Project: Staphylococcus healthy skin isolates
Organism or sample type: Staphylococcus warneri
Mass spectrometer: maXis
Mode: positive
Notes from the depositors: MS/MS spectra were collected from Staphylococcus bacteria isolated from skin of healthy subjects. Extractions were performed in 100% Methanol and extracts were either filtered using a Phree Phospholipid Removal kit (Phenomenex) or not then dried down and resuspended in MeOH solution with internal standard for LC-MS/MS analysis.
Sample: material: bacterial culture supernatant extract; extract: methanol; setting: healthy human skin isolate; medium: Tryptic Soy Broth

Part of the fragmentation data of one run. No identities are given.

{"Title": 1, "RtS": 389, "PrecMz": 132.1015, "m_z": [132.105, 86.096], "RelativeIntensity": [100, 87]}

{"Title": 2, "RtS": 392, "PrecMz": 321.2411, "m_z": [321.241, 120.082, 81.037, 319.234, 303.264, 204.064, 107.049, 266.881, 278.192, 319.157, 284.290], "RelativeIntensity": [100, 13, 11, 11, 11, 10, 10, 9, 7, 7, 2]}

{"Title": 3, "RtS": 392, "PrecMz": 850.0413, "m_z": [808.003, 583.971, 175.986, 808.972, 675.973, 676.963, 807.882, 322.946, 173.994, 167.941, 299.875, 299.086, 246.915, 375.245, 258.941, 299.925, 681.790, 213.127], "RelativeIntensity": [100, 38, 34, 32, 30, 29, 29, 26, 26, 25, 24, 22, 21, 21, 20, 19, 19, 19]}

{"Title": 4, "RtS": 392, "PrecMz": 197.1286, "m_z": [197.125, 113.078, 98.060, 169.126, 174.949], "RelativeIntensity": [100, 12, 8, 8, 4]}

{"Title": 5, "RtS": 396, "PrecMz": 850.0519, "m_z": [807.999, 850.043, 675.990, 248.912, 563.949, 807.911, 809.037, 210.908, 322.935, 543.975, 778.294, 676.951, 480.010, 230.041, 655.956, 675.848, 807.752, 787.979], "RelativeIntensity": [100, 25, 23, 14, 11, 11, 10, 9, 9, 8, 7, 7, 7, 7, 7, 7, 7, 7]}

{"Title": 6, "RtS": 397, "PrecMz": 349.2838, "m_z": [349.281, 331.266, 333.284, 303.276, 347.205, 332.272, 192.147, 140.903, 287.207, 331.204], "RelativeIntensity": [100, 34, 15, 14, 14, 13, 10, 9, 7, 7]}

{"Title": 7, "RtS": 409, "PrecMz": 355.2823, "m_z": [355.278, 331.304, 320.247, 97.056, 127.054, 240.036, 294.783, 353.160, 353.259, 314.190, 313.284, 349.320], "RelativeIntensity": [100, 26, 18, 16, 16, 15, 13, 11, 11, 8, 7, 4]}

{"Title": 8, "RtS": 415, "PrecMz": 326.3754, "m_z": [326.373, 285.285, 85.097, 299.895, 307.269, 149.117, 266.092, 308.249, 255.224, 321.113, 307.257], "RelativeIntensity": [100, 12, 10, 8, 7, 7, 6, 6, 6, 5, 4]}

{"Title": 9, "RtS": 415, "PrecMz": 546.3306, "m_z": [375.171, 487.288, 263.047, 319.101, 431.232, 488.291, 319.068, 489.287, 377.152, 432.214, 432.233, 509.278, 337.020, 487.201, 468.157, 320.071, 376.153, 487.094], "RelativeIntensity": [100, 85, 64, 63, 50, 26, 21, 20, 15, 13, 13, 13, 11, 10, 10, 9, 7, 7]}

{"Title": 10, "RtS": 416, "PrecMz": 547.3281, "m_z": [487.300, 375.168, 319.110, 488.303, 431.238, 263.046, 376.183, 264.051, 509.273, 432.235, 433.245, 545.288, 119.086, 335.046, 164.933, 310.990, 453.268, 320.106], "RelativeIntensity": [100, 85, 73, 44, 44, 34, 23, 22, 18, 14, 13, 11, 10, 10, 10, 10, 10, 10]}

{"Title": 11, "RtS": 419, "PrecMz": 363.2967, "m_z": [363.301, 345.291, 251.884, 235.068, 322.239, 318.284, 323.242, 325.273, 342.173, 246.061, 346.307, 271.088], "RelativeIntensity": [100, 16, 12, 11, 10, 9, 8, 7, 7, 4, 4, 4]}

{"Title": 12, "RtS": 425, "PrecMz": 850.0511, "m_z": [808.004, 809.023, 329.973, 451.960, 432.690, 807.864, 312.843, 521.017, 675.975, 675.942, 575.628, 780.942, 808.785, 346.908, 339.944, 544.949, 156.124, 677.958], "RelativeIntensity": [100, 19, 12, 9, 9, 8, 7, 7, 7, 6, 6, 6, 6, 6, 6, 6, 6, 5]}

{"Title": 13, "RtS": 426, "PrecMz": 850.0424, "m_z": [807.998, 850.053, 809.001, 543.951, 655.960, 675.997, 223.868, 360.989, 224.985, 248.914, 225.934, 329.195, 339.917, 489.021, 525.847, 471.938, 538.690, 183.947], "RelativeIntensity": [100, 30, 26, 17, 13, 12, 11, 11, 10, 10, 10, 9, 9, 9, 9, 8, 8, 8]}

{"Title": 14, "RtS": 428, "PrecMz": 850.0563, "m_z": [807.994, 850.053, 676.004, 809.007, 274.976, 452.946, 359.955, 431.947, 299.914, 460.999, 552.027, 282.848, 328.104, 810.008, 808.955, 247.935, 809.064, 248.068], "RelativeIntensity": [100, 53, 14, 14, 9, 9, 8, 8, 8, 8, 7, 7, 7, 7, 7, 7, 6, 6]}

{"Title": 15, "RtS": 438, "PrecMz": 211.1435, "m_z": [211.140, 183.147, 86.098, 154.075, 105.026], "RelativeIntensity": [100, 24, 11, 9, 7]}

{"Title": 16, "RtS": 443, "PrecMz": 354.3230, "m_z": [331.299, 354.324, 97.103, 95.084, 237.203, 285.257, 212.210, 139.111, 141.079, 143.104, 111.075, 137.117, 320.302, 214.183, 179.129, 177.165, 95.017, 178.927], "RelativeIntensity": [100, 56, 31, 24, 21, 19, 18, 18, 17, 17, 16, 16, 16, 16, 15, 15, 14, 13]}

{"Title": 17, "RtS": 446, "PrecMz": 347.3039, "m_z": [347.305, 221.232, 133.079, 111.119, 147.070, 207.862, 200.910, 284.234], "RelativeIntensity": [100, 16, 14, 13, 12, 9, 5, 3]}

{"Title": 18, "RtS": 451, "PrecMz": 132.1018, "m_z": [86.099, 132.104], "RelativeIntensity": [100, 95]}

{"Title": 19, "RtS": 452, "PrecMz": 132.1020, "m_z": [132.102, 86.095], "RelativeIntensity": [100, 59]}

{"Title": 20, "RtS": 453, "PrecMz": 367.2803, "m_z": [115.080, 327.003, 233.160], "RelativeIntensity": [100, 88, 41]}

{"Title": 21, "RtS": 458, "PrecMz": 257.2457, "m_z": [257.243, 139.148, 190.101, 197.126, 250.814, 182.158, 139.116, 98.069], "RelativeIntensity": [100, 19, 18, 17, 13, 13, 10, 9]}

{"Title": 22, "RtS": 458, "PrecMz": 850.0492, "m_z": [807.992, 850.041, 807.921, 675.977, 808.996, 523.945, 765.952, 564.937, 808.952, 236.953, 245.926, 297.970, 287.955, 318.925, 329.983, 295.107, 809.191, 246.922], "RelativeIntensity": [100, 51, 21, 21, 20, 18, 15, 14, 14, 12, 11, 11, 11, 10, 10, 9, 9, 9]}

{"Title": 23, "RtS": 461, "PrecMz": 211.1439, "m_z": [211.141, 183.150], "RelativeIntensity": [100, 23]}

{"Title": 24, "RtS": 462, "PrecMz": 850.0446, "m_z": [808.011, 808.997, 850.052, 810.006, 340.928, 808.934, 655.991, 807.883, 171.094, 205.961, 245.945, 635.416, 841.768, 249.902, 462.010, 250.155, 833.015, 289.881], "RelativeIntensity": [100, 41, 38, 23, 20, 17, 16, 16, 15, 13, 13, 12, 11, 11, 11, 11, 11, 10]}

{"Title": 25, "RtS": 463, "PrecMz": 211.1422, "m_z": [86.102, 183.151, 193.204], "RelativeIntensity": [100, 64, 24]}

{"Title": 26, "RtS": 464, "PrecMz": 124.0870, "m_z": [124.089, 123.103, 123.093], "RelativeIntensity": [100, 16, 15]}

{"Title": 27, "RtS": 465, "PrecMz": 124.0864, "m_z": [124.088, 123.962, 123.951, 124.354], "RelativeIntensity": [100, 15, 10, 5]}

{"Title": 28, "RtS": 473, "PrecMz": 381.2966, "m_z": [381.291, 109.086, 159.115, 379.166, 294.204, 266.181, 251.180, 378.117], "RelativeIntensity": [100, 8, 7, 6, 5, 5, 4, 3]}

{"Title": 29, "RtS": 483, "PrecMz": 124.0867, "m_z": [124.086, 124.043, 124.205], "RelativeIntensity": [100, 10, 4]}

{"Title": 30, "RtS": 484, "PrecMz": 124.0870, "m_z": [124.085, 105.954], "RelativeIntensity": [100, 9]}

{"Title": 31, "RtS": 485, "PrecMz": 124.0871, "m_z": [124.086, 105.955], "RelativeIntensity": [100, 6]}

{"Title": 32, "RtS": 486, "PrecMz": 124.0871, "m_z": [124.087, 118.988], "RelativeIntensity": [100, 14]}

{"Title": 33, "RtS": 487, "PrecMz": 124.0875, "m_z": [124.088, 124.052, 123.082], "RelativeIntensity": [100, 14, 11]}

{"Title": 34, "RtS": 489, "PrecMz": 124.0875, "m_z": [124.087, 115.966], "RelativeIntensity": [100, 10]}

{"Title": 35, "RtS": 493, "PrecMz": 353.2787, "m_z": [222.054, 83.084, 351.180, 175.139, 331.273, 351.219], "RelativeIntensity": [100, 53, 53, 47, 45, 32]}

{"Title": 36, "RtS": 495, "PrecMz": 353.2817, "m_z": [331.297, 222.047, 96.921, 214.122, 131.100, 212.067, 117.072, 330.352, 291.097, 196.880, 351.337, 332.826, 297.177, 334.728], "RelativeIntensity": [100, 36, 30, 30, 24, 23, 19, 17, 15, 14, 14, 12, 11, 5]}

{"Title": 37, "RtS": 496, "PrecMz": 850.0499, "m_z": [808.008, 808.990, 471.973, 807.910, 543.989, 433.839, 543.908, 356.744, 210.912, 340.927, 808.909, 513.003, 385.835, 273.990, 319.934, 513.904, 431.968, 245.850], "RelativeIntensity": [100, 19, 14, 14, 13, 12, 11, 10, 10, 10, 9, 9, 8, 7, 7, 7, 7, 7]}

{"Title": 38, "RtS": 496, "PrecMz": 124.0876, "m_z": [124.086, 123.093, 124.055, 123.925], "RelativeIntensity": [100, 15, 12, 8]}

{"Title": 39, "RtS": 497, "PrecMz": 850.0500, "m_z": [808.002, 236.963, 809.008, 342.934, 809.997, 676.982, 191.028, 248.923, 655.842, 675.945, 234.961, 245.914, 299.928, 362.912, 808.932, 563.966, 572.015, 321.778], "RelativeIntensity": [100, 15, 14, 9, 8, 7, 7, 7, 7, 7, 6, 6, 6, 6, 6, 6, 6, 5]}

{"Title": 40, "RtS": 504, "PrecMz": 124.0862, "m_z": [124.086, 83.051], "RelativeIntensity": [100, 7]}

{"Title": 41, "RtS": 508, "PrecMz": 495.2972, "m_z": [495.304, 284.805, 109.068, 381.228, 475.296, 233.083, 98.917, 493.549, 475.328, 475.415, 404.867, 335.025], "RelativeIntensity": [100, 26, 18, 16, 15, 14, 12, 11, 9, 6, 5, 4]}

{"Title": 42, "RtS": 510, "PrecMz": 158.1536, "m_z": [158.153, 102.093], "RelativeIntensity": [100, 27]}

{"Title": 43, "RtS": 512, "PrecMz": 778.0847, "m_z": [693.985, 736.067, 371.094, 561.957, 778.086, 580.828, 116.102, 175.139, 281.040, 117.070, 522.453, 694.996, 421.354, 281.062, 431.096, 296.116, 207.030, 298.095], "RelativeIntensity": [100, 48, 48, 36, 30, 30, 29, 29, 29, 28, 28, 27, 26, 26, 26, 25, 24, 24]}

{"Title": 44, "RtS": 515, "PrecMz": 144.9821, "m_z": [144.981, 121.964, 103.958, 131.959], "RelativeIntensity": [100, 70, 18, 10]}

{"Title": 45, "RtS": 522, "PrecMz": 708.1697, "m_z": [708.166, 447.114, 300.053, 448.116, 223.069, 301.053, 371.103, 375.018, 125.096, 287.008, 335.943, 372.085, 360.008, 233.176, 302.050, 286.985, 373.093, 225.051], "RelativeIntensity": [100, 20, 16, 16, 15, 12, 12, 12, 11, 11, 11, 11, 11, 10, 10, 10, 10, 9]}

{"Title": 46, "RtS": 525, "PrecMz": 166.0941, "m_z": [166.097, 148.082, 149.097], "RelativeIntensity": [100, 19, 14]}

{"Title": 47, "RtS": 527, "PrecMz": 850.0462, "m_z": [807.996, 850.049, 675.982, 248.879, 445.123, 809.045, 373.095, 229.920, 545.434, 371.097, 431.942, 810.016, 830.771, 248.912, 341.006, 214.927, 348.943, 451.953], "RelativeIntensity": [100, 62, 23, 17, 11, 11, 10, 10, 10, 9, 9, 9, 9, 9, 9, 8, 8, 8]}

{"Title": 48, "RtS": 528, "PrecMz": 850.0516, "m_z": [807.994, 850.053, 675.984, 224.917, 809.014, 117.092, 227.926, 808.975, 807.888, 528.506, 236.954, 344.936, 675.930, 223.942, 339.942, 340.913, 545.671, 271.941], "RelativeIntensity": [100, 56, 24, 15, 15, 14, 14, 14, 13, 13, 12, 12, 12, 10, 10, 10, 10, 10]}

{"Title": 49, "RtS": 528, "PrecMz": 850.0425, "m_z": [807.996, 850.041, 809.010, 245.945, 675.967, 809.999, 416.909, 655.984, 227.934, 269.917, 655.891, 583.970, 410.929, 194.009, 258.957, 431.913, 563.928, 299.905], "RelativeIntensity": [100, 36, 29, 17, 16, 10, 9, 9, 8, 8, 8, 7, 7, 7, 7, 7, 7, 6]}

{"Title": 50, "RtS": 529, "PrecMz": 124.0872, "m_z": [124.085, 95.086], "RelativeIntensity": [100, 7]}

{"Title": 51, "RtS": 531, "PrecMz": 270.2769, "m_z": [270.275, 211.133, 161.975, 125.123, 225.158, 207.133, 109.091], "RelativeIntensity": [100, 10, 9, 8, 8, 7, 6]}

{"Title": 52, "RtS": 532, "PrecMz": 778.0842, "m_z": [693.991, 736.035, 695.004, 355.069, 284.824, 297.929, 542.929, 234.960, 663.454, 561.958, 449.981, 538.829, 266.986, 450.716, 561.900, 543.921, 255.967, 342.771], "RelativeIntensity": [100, 64, 31, 27, 21, 20, 20, 19, 19, 18, 17, 17, 16, 16, 15, 15, 14, 14]}

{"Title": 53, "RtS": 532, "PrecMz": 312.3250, "m_z": [296.236, 209.111, 271.294, 212.008, 270.250, 310.150, 88.072], "RelativeIntensity": [100, 92, 84, 78, 78, 40, 21]}

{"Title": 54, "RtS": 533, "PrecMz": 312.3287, "m_z": [277.211, 292.229, 296.247, 270.280, 181.136, 296.115, 183.095, 184.795, 139.104, 271.272], "RelativeIntensity": [100, 67, 67, 55, 47, 42, 41, 36, 21, 19]}

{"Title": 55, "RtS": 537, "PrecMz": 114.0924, "m_z": [114.096, 114.076, 112.950, 114.284], "RelativeIntensity": [100, 36, 10, 4]}

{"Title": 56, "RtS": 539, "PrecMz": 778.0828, "m_z": [693.993, 736.037, 694.993, 693.907, 223.067, 176.137, 217.080, 561.972, 167.106, 501.008, 233.988, 656.502, 445.116, 737.524, 265.016, 234.988, 405.180, 412.284], "RelativeIntensity": [100, 56, 49, 27, 23, 22, 22, 20, 20, 19, 18, 17, 15, 14, 14, 14, 14, 14]}

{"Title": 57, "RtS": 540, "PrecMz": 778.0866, "m_z": [694.000, 693.958, 736.018, 561.966, 521.947, 429.955, 317.943, 737.054, 227.202, 694.999, 248.911, 359.125, 216.914, 372.088, 449.960, 574.256, 449.849, 737.017], "RelativeIntensity": [100, 65, 57, 34, 31, 29, 28, 27, 25, 25, 24, 24, 22, 22, 21, 21, 19, 19]}

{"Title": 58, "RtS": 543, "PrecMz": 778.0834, "m_z": [693.990, 778.082, 736.029, 175.983, 357.969, 239.107, 663.439, 234.973, 439.211, 87.035, 459.993, 296.913, 322.933, 353.052, 736.078, 297.903, 243.938, 118.093], "RelativeIntensity": [100, 40, 34, 23, 22, 21, 21, 21, 19, 18, 18, 17, 16, 16, 15, 15, 14, 14]}

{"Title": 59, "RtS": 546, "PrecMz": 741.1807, "m_z": [299.063, 429.090, 503.105, 359.033, 300.066, 149.048, 415.040, 504.086, 281.054, 355.037, 431.086, 239.085, 301.058, 505.115, 225.043, 360.021, 285.009, 355.066], "RelativeIntensity": [100, 68, 56, 46, 35, 28, 26, 26, 24, 23, 21, 20, 20, 19, 19, 18, 17, 17]}

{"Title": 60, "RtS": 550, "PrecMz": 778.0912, "m_z": [693.977, 778.089, 371.092, 695.001, 285.007, 356.072, 355.063, 223.046, 299.065, 154.122, 665.457, 283.037, 317.935, 234.970, 317.909, 297.090, 372.106, 776.229], "RelativeIntensity": [100, 55, 54, 35, 28, 24, 23, 23, 23, 21, 19, 17, 17, 15, 15, 14, 14, 14]}
